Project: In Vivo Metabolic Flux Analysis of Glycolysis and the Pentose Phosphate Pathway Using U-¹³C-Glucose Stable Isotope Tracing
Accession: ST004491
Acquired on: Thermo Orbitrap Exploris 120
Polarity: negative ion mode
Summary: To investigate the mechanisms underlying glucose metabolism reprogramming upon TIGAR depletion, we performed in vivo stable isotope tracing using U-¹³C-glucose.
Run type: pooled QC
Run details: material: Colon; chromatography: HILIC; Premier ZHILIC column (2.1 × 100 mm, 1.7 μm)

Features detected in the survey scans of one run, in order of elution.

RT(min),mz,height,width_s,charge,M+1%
5.39,171.0064,1.3e5,3,-,-
5.39,356.9848,1.1e5,4,-,-
5.39,300.1201,8.1e4,2,-,-
5.39,254.0340,7.5e4,3,-,-
5.39,361.9967,7.2e4,10,-,-
5.39,245.0777,5.4e4,2,-,-
5.39,308.0987,5.1e4,3,-,-
5.39,309.0313,5.0e4,3,-,-
5.39,214.0480,4.7e4,4,-,-
5.39,273.8832,4.0e4,4,-,-
5.39,272.0541,2.0e5,3,-,-
5.39,265.0830,1.8e5,3,-,-
5.39,272.8833,1.7e5,6,-,-
5.39,247.0935,9.5e4,3,-,-
5.39,154.0121,8.6e4,4,-,-
5.39,376.9443,5.1e4,11,-,-
5.39,214.0208,4.7e4,4,-,-
5.39,205.9767,4.3e4,4,-,-
5.40,195.9058,2.9e5,6,-,-
5.40,275.0885,1.5e5,2,-,-
5.40,213.0170,1.2e5,3,-,-
5.40,357.1036,8.2e4,5,1,16
5.40,196.9034,8.0e4,6,-,-
5.40,325.9911,6.7e4,4,-,-
5.40,344.0323,6.6e4,4,-,-
5.40,256.0939,5.4e4,3,-,-
5.40,251.9893,4.6e4,3,-,-
5.40,185.0567,3.9e4,4,-,-
5.41,195.0064,2.3e5,3,1,11
5.41,257.0779,1.9e5,3,1,12
5.41,312.9423,1.8e5,3,1,16
5.41,192.9113,9.6e4,6,-,-
5.41,161.0218,9.5e4,2,-,-
5.41,224.9244,9.4e4,4,-,-
5.41,160.0376,9.3e4,2,-,-
5.41,239.0673,8.0e4,4,-,-
5.41,236.9530,5.0e4,6,-,-
5.41,236.0152,4.9e4,3,-,-
5.42,156.0667,3.0e5,3,1,9
5.42,341.1088,1.2e5,3,1,14
5.42,246.0054,6.2e4,2,-,-
5.42,299.9817,5.4e4,2,-,-
5.42,323.9493,4.9e4,2,-,-
5.42,302.0020,4.9e4,4,-,-
5.42,362.0410,4.1e4,3,-,-
5.42,231.0986,1.8e5,3,-,-
5.43,377.1135,3.8e5,3,1,15
5.43,216.8537,1.2e5,6,-,-
5.43,302.0993,1.1e5,2,-,-
5.44,345.0100,3.2e5,3,1,11
5.44,360.9843,1.8e5,3,-,-
5.44,211.0013,1.4e5,3,-,-
5.44,176.8952,1.0e5,6,-,-
5.44,382.9951,8.8e4,3,-,-
5.44,280.0224,8.4e4,3,-,-
5.44,184.9548,4.0e4,6,-,-
5.45,333.0591,1.8e5,2,-,-
5.45,285.9870,9.3e4,2,-,-
5.45,225.9812,9.3e4,2,-,-
5.45,269.9708,6.2e4,2,-,-
5.45,235.0395,5.0e4,2,-,-
5.46,334.1255,4.0e5,5,1,14
5.46,316.1152,8.9e4,5,-,-
5.46,304.1149,3.1e5,3,1,10
5.46,351.1196,1.7e5,3,1,21
5.46,294.9539,7.1e4,3,-,-
5.46,203.0231,5.4e4,11,-,-
5.46,231.9921,5.0e4,3,-,-
5.47,289.9808,4.2e4,4,-,-
5.48,371.0706,1.4e5,2,-,-
5.48,271.9716,1.3e5,3,1,11
5.48,211.9656,1.3e5,3,-,-
5.48,175.0384,1.2e5,3,-,-
5.48,290.9793,9.4e4,2,-,-
5.48,363.9944,7.0e4,3,-,-
5.48,271.0006,6.7e4,12,-,-
5.48,177.0512,6.7e4,3,-,-
5.48,196.0228,5.9e4,3,-,-
5.48,329.0601,5.0e4,3,-,-
5.48,255.9554,4.7e4,3,-,-
5.49,167.9759,8.1e4,3,-,-
5.49,392.0264,5.8e4,2,-,-
5.49,312.9614,4.4e4,2,-,-
5.49,357.0914,4.4e4,2,-,-
5.49,276.9999,2.0e5,3,-,-
5.49,182.0436,1.8e5,3,-,-
5.49,276.0023,1.5e5,3,-,-
5.49,198.0174,1.1e5,3,-,-
5.49,349.0187,7.6e4,3,-,-
5.49,350.0162,6.7e4,3,-,-
5.49,277.9968,5.8e4,3,-,-
5.49,252.9555,5.4e4,2,-,-
5.49,378.0481,5.0e4,3,-,-
5.49,371.0005,4.6e4,3,-,-
5.49,215.0672,4.3e4,5,-,-
5.49,371.9985,4.3e4,3,-,-
5.49,377.0497,4.2e4,2,-,-
5.50,197.9863,1.1e5,3,-,-
5.50,179.9758,7.0e4,3,-,-
5.50,240.0183,6.5e4,2,-,-
5.50,259.9864,5.1e4,3,-,-
5.50,242.0791,4.0e4,10,-,-
5.51,176.8952,1.1e5,2,1,15
5.51,192.9113,1.1e5,2,-,-
5.51,240.8707,9.4e4,3,-,-
5.51,154.9475,9.1e4,8,-,-
5.51,270.0030,8.6e4,11,-,-
5.51,211.9193,7.9e4,6,-,-
5.51,314.0646,7.2e4,2,-,-
5.51,166.9837,6.8e4,8,-,-
5.51,271.9405,6.1e4,7,-,-
5.51,237.8711,6.1e4,3,-,-
5.51,238.8700,5.9e4,4,-,-
5.51,234.8722,5.9e4,6,-,-
5.51,229.9299,5.9e4,7,-,-
5.51,236.9532,5.5e4,3,-,-
5.51,211.9290,5.0e4,5,-,-
5.51,370.9225,4.1e4,3,-,-
5.51,252.1022,3.9e4,2,-,-
5.52,201.0255,3.2e5,21,-,-
5.52,195.9057,3.1e5,2,1,9
5.52,333.0592,2.2e5,2,1,9
5.52,196.9033,9.7e4,2,-,-
5.52,300.0838,5.9e4,2,-,-
5.52,172.9580,5.4e4,8,-,-
5.53,156.9598,2.4e5,2,-,-
5.53,323.1460,2.2e5,11,1,16
5.53,244.9394,1.5e5,2,-,-
5.53,226.9287,1.4e5,2,-,-
5.53,368.8816,1.1e5,2,-,-
5.53,182.9392,6.6e4,2,-,-
5.53,201.9490,5.5e4,2,-,-
5.53,396.1146,4.7e4,2,-,-
5.53,166.9963,4.1e4,2,-,-
5.53,210.9105,8.4e4,4,-,-
5.54,390.0361,2.5e5,4,-,-
5.54,212.9626,2.4e5,3,-,-
5.54,217.0161,1.9e5,4,1,7
5.54,317.0279,1.2e5,2,-,-
5.54,286.9472,9.8e4,3,-,-
5.54,373.0217,8.4e4,5,-,-
5.54,312.8879,7.0e4,3,-,-
5.54,330.9925,6.7e4,3,-,-
5.54,216.0197,5.0e4,3,-,-
5.54,248.9835,5.0e4,4,-,-
5.54,346.9145,4.3e4,3,-,-
5.55,197.8949,3.2e5,4,1,11
5.55,363.0334,2.4e5,4,1,12
5.55,287.9450,2.0e5,3,-,-
5.55,194.9004,1.5e5,5,-,-
5.55,161.0218,1.4e5,2,-,-
5.55,160.0378,1.4e5,2,-,-
5.55,365.0019,1.3e5,3,-,-
5.55,222.9107,1.1e5,3,-,-
5.55,198.8934,9.5e4,5,-,-
5.55,252.9210,8.2e4,4,-,-
5.55,313.9581,6.2e4,3,-,-
5.55,380.9760,5.4e4,2,-,-
5.55,186.0409,4.3e4,4,-,-
5.56,303.0486,2.9e5,2,-,-
5.56,165.0405,2.8e5,4,1,5
5.56,374.0856,2.2e5,2,-,-
5.56,152.9959,1.5e5,3,-,-
5.56,174.0167,1.4e5,3,-,-
5.56,202.0725,1.2e5,2,-,-
5.56,304.1149,1.2e5,3,-,-
5.56,381.0439,6.4e4,3,-,-
5.56,235.9106,6.0e4,3,-,-
5.56,179.8845,2.8e5,4,1,14
5.56,253.0501,1.8e5,4,1,12
5.56,176.8899,1.5e5,4,-,-
5.56,180.8829,7.7e4,4,-,-
5.56,184.9856,7.3e4,4,-,-
5.56,311.0149,5.8e4,2,-,-
5.57,290.0342,1.3e5,5,-,-
5.57,198.9341,8.7e4,3,-,-
5.57,233.9580,7.7e4,3,-,-
5.57,154.9442,6.7e4,4,-,-
5.57,372.0698,5.6e4,2,-,-
5.57,292.9288,4.2e4,2,-,-
5.57,237.0802,4.0e4,5,-,-
5.58,202.0788,3.9e5,5,-,-
5.58,399.0098,3.9e5,4,-,-
5.58,242.0340,2.7e5,3,-,-
5.58,203.0869,2.6e5,4,-,-
5.58,364.9500,2.5e5,3,1,13
5.58,210.0078,2.0e5,2,-,-
5.58,161.0217,1.7e5,2,-,-
5.58,201.0710,1.6e5,5,-,-
5.58,160.0376,1.4e5,2,-,-
5.58,209.0304,1.4e5,5,-,-
5.58,301.0331,1.1e5,2,-,-
5.58,217.9447,7.4e4,2,-,-
5.58,259.0223,6.2e4,3,-,-
5.58,204.9988,5.6e4,4,-,-
5.58,382.9605,5.0e4,3,-,-
5.58,163.0253,4.7e4,4,-,-
5.58,224.0233,4.1e4,3,-,-
5.59,384.9951,2.0e5,3,1,20
5.59,197.9027,2.0e5,3,-,-
